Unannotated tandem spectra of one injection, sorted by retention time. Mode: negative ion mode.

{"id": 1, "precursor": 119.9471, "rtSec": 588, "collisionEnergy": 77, "ms2": [[61.988, 1000], [51.680, 100], [99.440, 77], [49.620, 76], [41.629, 73], [53.381, 72]]}

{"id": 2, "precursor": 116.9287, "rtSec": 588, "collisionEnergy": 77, "ms2": [[116.929, 1000], [99.926, 384], [73.030, 106], [74.190, 101], [51.210, 88], [46.429, 86]]}

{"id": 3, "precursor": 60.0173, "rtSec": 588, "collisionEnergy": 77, "ms2": [[60.017, 1000]]}

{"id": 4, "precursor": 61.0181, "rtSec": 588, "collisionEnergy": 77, "ms2": [[61.018, 1000], [46.952, 5]]}

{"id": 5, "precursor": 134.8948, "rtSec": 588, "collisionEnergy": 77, "ms2": [[134.895, 1000], [99.926, 83], [55.081, 47], [56.024, 39]]}

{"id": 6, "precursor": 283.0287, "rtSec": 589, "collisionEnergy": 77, "ms2": [[59.014, 1000], [201.026, 853], [77.037, 454]]}

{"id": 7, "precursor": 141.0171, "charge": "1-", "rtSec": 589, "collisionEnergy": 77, "ms2": [[59.014, 1000]]}

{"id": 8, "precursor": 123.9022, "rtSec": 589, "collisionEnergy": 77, "ms2": [[123.903, 1000], [43.964, 107], [50.843, 81], [71.237, 79], [87.038, 74], [92.798, 71]]}

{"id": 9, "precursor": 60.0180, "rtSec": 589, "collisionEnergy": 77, "ms2": [[60.017, 1000]]}

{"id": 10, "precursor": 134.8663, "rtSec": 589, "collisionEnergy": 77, "ms2": [[134.866, 1000], [99.926, 85], [52.663, 36], [42.142, 35]]}

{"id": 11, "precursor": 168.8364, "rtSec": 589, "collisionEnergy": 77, "ms2": [[65.600, 1000], [87.333, 906], [41.366, 858], [71.098, 824]]}

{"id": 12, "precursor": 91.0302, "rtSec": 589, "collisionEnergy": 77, "ms2": [[91.030, 1000], [50.004, 372], [80.909, 309]]}

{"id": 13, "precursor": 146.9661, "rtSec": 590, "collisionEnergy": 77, "ms2": [[61.988, 1000], [45.994, 36]]}

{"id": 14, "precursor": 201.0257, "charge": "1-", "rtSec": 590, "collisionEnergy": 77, "ms2": [[59.014, 1000], [201.026, 53], [157.036, 49], [109.898, 18], [69.094, 18]]}

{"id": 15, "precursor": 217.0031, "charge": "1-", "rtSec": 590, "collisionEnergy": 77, "ms2": [[59.014, 1000], [174.993, 271], [217.003, 93], [170.134, 21]]}

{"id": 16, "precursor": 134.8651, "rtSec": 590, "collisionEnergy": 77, "ms2": [[134.866, 1000], [99.926, 95], [48.741, 33]]}

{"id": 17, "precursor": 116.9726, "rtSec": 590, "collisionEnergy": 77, "ms2": [[99.926, 1000], [52.635, 269], [41.175, 241], [90.003, 235]]}

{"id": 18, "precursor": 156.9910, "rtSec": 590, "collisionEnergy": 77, "ms2": [[59.014, 1000], [44.011, 40], [114.934, 39]]}

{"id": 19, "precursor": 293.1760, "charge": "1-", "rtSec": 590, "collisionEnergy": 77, "ms2": [[221.155, 1000], [220.148, 718], [236.105, 704], [110.950, 107]]}

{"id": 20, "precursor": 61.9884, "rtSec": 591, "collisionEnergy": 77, "ms2": [[61.988, 1000], [45.994, 61]]}

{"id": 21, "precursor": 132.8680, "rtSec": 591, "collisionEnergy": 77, "ms2": [[132.868, 1000], [91.005, 38]]}

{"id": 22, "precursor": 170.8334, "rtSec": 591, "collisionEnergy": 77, "ms2": [[170.834, 1000], [86.841, 449], [48.254, 439]]}

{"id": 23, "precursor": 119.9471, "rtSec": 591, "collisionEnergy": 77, "ms2": [[61.988, 1000], [43.013, 98], [65.048, 85]]}

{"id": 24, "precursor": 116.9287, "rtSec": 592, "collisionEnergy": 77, "ms2": [[116.929, 1000], [99.926, 366], [59.014, 104], [73.030, 99]]}

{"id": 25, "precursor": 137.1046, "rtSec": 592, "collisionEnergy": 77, "ms2": [[137.105, 1000], [131.041, 144]]}

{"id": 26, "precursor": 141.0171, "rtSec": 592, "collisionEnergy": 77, "ms2": [[59.014, 1000], [141.018, 11]]}

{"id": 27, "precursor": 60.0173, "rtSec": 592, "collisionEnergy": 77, "ms2": [[60.017, 1000]]}

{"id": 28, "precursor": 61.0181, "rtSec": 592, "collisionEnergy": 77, "ms2": [[61.018, 1000]]}

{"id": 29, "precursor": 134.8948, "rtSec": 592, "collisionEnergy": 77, "ms2": [[134.895, 1000], [99.926, 122], [61.060, 49], [41.060, 44]]}

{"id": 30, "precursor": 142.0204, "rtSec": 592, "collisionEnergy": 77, "ms2": [[60.017, 1000], [59.014, 993], [107.863, 193], [97.031, 174]]}

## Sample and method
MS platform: Thermo Orbitrap Exploris 240
Run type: blank
Run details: material: Bacterial cells
Dataset: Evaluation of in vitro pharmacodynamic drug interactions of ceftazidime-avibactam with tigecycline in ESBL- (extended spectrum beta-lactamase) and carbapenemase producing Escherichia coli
